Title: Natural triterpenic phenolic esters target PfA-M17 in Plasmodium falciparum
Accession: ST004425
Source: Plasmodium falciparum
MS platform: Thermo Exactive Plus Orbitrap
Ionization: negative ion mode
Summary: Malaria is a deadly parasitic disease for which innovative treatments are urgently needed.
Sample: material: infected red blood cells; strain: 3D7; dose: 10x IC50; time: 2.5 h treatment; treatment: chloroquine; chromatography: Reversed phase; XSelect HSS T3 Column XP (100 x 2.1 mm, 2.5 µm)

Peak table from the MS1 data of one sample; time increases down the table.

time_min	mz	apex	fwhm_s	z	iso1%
11.60	275.088	2.2e6	6	1	11
11.64	209.058	3.4e6	10	-	-
11.64	251.051	1.1e6	27	-	-
11.66	218.139	3.4e6	3	-	-
11.70	245.034	1.2e6	31	-	-
11.70	242.176	9.5e5	39	-	-
11.70	344.280	6.2e5	66	-	-
11.71	273.065	7.1e5	23	-	-
11.72	243.062	7.5e5	6	1	11
11.73	368.107	8.2e5	6	1	12
11.76	262.165	1.2e6	46	1	13
11.79	359.157	9.5e5	6	1	16
11.79	490.179	8.2e5	6	1	20
11.82	269.039	7.9e5	5	1	8
11.83	219.087	1.8e6	58	-	-
11.83	229.046	1.4e6	6	1	9
11.84	262.129	1.4e6	40	-	-
11.84	211.055	1.2e6	44	-	-
11.84	279.082	8.3e5	23	1	13
11.85	197.079	5.2e6	22	-	-
11.85	209.058	3.8e6	14	-	-
11.85	304.078	2.0e6	6	1	11
11.85	277.129	8.8e5	40	-	-
11.87	132.030	2.5e6	2	-	-
11.87	290.160	8.6e5	39	-	-
11.88	177.076	5.1e6	12	-	-
11.88	208.074	5.9e5	48	-	-
11.88	265.032	5.5e5	5	1	8
11.89	488.236	3.2e6	5	1	20
11.91	175.031	6.2e5	3	-	-
11.93	318.094	1.1e6	9	1	12
11.94	275.088	3.5e6	7	1	11
11.94	360.141	1.2e6	7	1	14
11.94	131.035	1.2e6	15	1	8
11.95	257.039	1.7e6	7	1	10
11.95	373.061	1.4e6	6	1	10
11.95	158.009	1.1e6	6	1	5
11.95	176.033	8.3e5	6	-	-
11.95	274.961	6.9e5	7	-	-
11.95	115.003	6.3e5	6	-	-
11.96	285.070	9.5e5	7	1	9
11.99	197.079	3.9e6	6	-	-
11.99	209.058	2.8e6	2	-	-
12.00	363.034	1.9e6	6	1	12
12.00	161.045	6.7e5	8	-	-
12.03	147.030	9.3e5	9	-	-
12.03	359.157	7.7e5	6	1	14
12.04	209.058	2.9e6	10	-	-
12.04	234.106	2.0e6	13	-	-
12.05	304.078	9.3e5	8	1	12
12.07	361.100	8.2e5	6	1	14
12.07	296.184	5.9e5	12	-	-
12.08	261.072	4.9e6	6	1	11
12.08	243.062	9.0e5	6	1	10
12.09	389.167	2.6e6	6	1	17
12.10	141.017	5.1e6	19	-	-
12.10	232.119	3.0e6	46	-	-
12.10	260.150	2.7e6	36	1	14
12.10	200.165	2.2e6	48	-	-
12.10	263.149	2.1e6	39	1	14
12.10	158.118	1.9e6	35	1	9
12.10	216.160	1.9e6	27	-	-
12.10	230.176	1.8e6	41	-	-
12.10	172.098	1.7e6	47	1	9
12.10	235.118	1.6e6	74	1	12
12.10	149.062	1.0e6	39	-	-
12.10	228.196	9.6e5	28	1	16
12.10	373.307	8.7e5	38	1	23
12.10	251.051	8.6e5	11	-	-
12.10	279.082	8.1e5	10	1	13
12.10	229.192	7.4e5	20	-	-
12.10	247.118	6.6e5	43	-	-
12.10	234.134	6.6e5	32	-	-
12.10	174.113	6.3e5	45	1	10
12.10	194.095	5.8e5	35	-	-
12.11	245.139	1.2e6	38	-	-
12.11	358.125	7.8e5	11	1	20
12.13	121.029	2.4e6	6	1	9
12.13	375.115	6.0e5	6	1	14
12.16	229.046	1.9e6	3	1	9
12.16	115.003	1.8e6	2	-	-
12.17	472.168	1.0e6	10	1	21
12.17	269.039	9.5e5	6	1	9
12.19	474.235	1.1e6	6	1	24
12.20	191.092	1.6e6	8	-	-
12.23	215.017	1.8e6	4	1	7
12.23	332.146	1.6e6	6	1	13
12.24	275.021	2.9e6	6	1	10
12.24	274.025	7.6e5	5	1	10
12.25	289.017	1.7e6	6	1	9
12.25	267.035	1.1e6	5	1	10
12.25	147.029	7.1e5	2	-	-
12.26	152.071	8.2e5	6	1	11
12.28	356.103	1.4e6	6	1	14
12.29	243.048	1.6e6	9	-	-
12.31	197.079	3.6e6	5	-	-
12.34	129.019	2.5e6	6	1	5
12.36	216.160	1.3e6	15	-	-
12.36	230.176	1.2e6	44	-	-
12.36	145.050	6.9e5	9	-	-
